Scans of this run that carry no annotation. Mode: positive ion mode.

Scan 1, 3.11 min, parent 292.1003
mz_array <- c(124.1103, 144.0730, 231.0707, 234.0570, 247.0638, 248.0749, 250.0558, 260.0713, 276.0687, 277.0744, 278.0747, 292.1004)
intensity_array <- c(8, 3, 18, 5, 11, 12, 4, 5, 100, 35, 9, 90)

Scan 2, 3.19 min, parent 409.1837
mz_array <- c(86.0971, 120.0815, 129.1023, 130.0622, 136.0764, 203.0557, 229.1182, 230.1397, 233.0939, 251.1069, 323.1964, 353.2088, 409.1849)
intensity_array <- c(7, 5, 7, 5, 16, 9, 9, 9, 5, 7, 11, 6, 100)

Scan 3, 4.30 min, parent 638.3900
mz_array <- c(124.1129, 125.1151, 142.1216, 458.3282, 459.3280, 460.3448, 461.3437, 476.3320, 477.3395, 638.3901)
intensity_array <- c(100, 10, 6, 19, 12, 17, 9, 10, 5, 44)

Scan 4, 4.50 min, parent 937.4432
mz_array <- c(125.0481, 133.0598, 134.0565, 178.0522, 179.0817, 211.0728, 223.0729, 224.0570, 225.0877, 241.0808, 242.0643, 255.2094, 283.2063, 355.1151, 373.1258, 523.2800, 541.2925, 542.2914, 543.3007, 559.3005, 560.3059, 561.2996, 577.3145, 578.2976, 579.3145, 595.3242, 596.3162, 937.4341)
intensity_array <- c(7, 7, 7, 11, 31, 8, 24, 9, 9, 33, 9, 11, 23, 12, 7, 22, 100, 43, 10, 50, 26, 8, 28, 11, 8, 43, 26, 11)

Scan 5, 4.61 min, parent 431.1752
mz_array <- c(98.9742, 121.1026, 149.1325, 157.0995, 158.9974, 177.0084, 200.0453, 201.0078, 213.0048, 219.0161, 237.0293, 255.0368, 261.0289, 279.0388, 280.0388, 281.0399, 321.0446, 353.1837, 371.1896, 399.1841)
intensity_array <- c(6, 10, 9, 6, 8, 5, 9, 5, 5, 26, 31, 7, 15, 100, 8, 6, 10, 9, 7, 7)

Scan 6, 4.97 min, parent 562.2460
mz_array <- c(85.0267, 121.1001, 133.0990, 135.1160, 147.1139, 149.1301, 203.1813, 219.0154, 237.0282, 261.0270, 279.0392, 280.0450, 297.0497, 305.0515, 319.0386, 321.0497, 323.0674, 333.0461, 335.0627, 345.2132, 351.2100, 363.0476, 377.0831, 393.0709, 405.0721, 467.1121, 469.1129, 489.2241)
intensity_array <- c(7, 12, 5, 9, 9, 8, 7, 6, 17, 33, 100, 7, 7, 6, 7, 22, 8, 5, 6, 5, 11, 6, 6, 19, 13, 24, 5, 11)

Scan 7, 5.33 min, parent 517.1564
mz_array <- c(160.0749, 161.0778, 172.0737, 319.1397, 320.1465, 327.1139, 341.1256, 342.1268, 343.1425, 502.1410, 517.1599)
intensity_array <- c(9, 3, 22, 7, 3, 6, 56, 14, 11, 7, 100)

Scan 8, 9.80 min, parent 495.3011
mz_array <- c(494.5634, 495.2993, 495.5707)
intensity_array <- c(65, 100, 18)

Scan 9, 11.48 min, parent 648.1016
mz_array <- c(647.4202, 647.7593, 648.1039, 648.4416)
intensity_array <- c(39, 36, 100, 94)

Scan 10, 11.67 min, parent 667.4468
mz_array <- c(452.2872, 467.3081, 651.7746, 667.4489)
intensity_array <- c(6, 6, 6, 100)

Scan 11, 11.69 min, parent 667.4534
mz_array <- c(438.2813, 452.2873, 651.4386, 651.7731, 665.3967, 667.4477)
intensity_array <- c(5, 4, 4, 7, 4, 100)

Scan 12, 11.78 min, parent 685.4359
mz_array <- c(683.4460, 685.4358)
intensity_array <- c(1, 100)

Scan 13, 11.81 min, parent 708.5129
mz_array <- c(439.2059, 495.2670, 496.2686, 497.2852, 551.3284, 552.3331, 553.3323, 607.3922, 608.3942, 609.4027, 663.4531, 664.4586, 665.4652, 708.5038)
intensity_array <- c(14, 66, 20, 4, 71, 26, 4, 100, 42, 13, 93, 43, 8, 8)

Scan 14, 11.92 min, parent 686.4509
mz_array <- c(649.4194, 670.7732, 671.1130, 683.4508, 686.4495)
intensity_array <- c(7, 10, 6, 5, 100)

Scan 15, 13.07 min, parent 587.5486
mz_array <- c(587.4506, 587.5499)
intensity_array <- c(3, 100)

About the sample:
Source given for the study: food metagenome
Acquired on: maXis
Method: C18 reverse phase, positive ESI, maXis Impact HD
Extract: ethanol-water
Material: food
Project: GFOP - Food - Plate1-26;28
Tags: Food, Global FoodOmics, GFOP, Beverage
Repository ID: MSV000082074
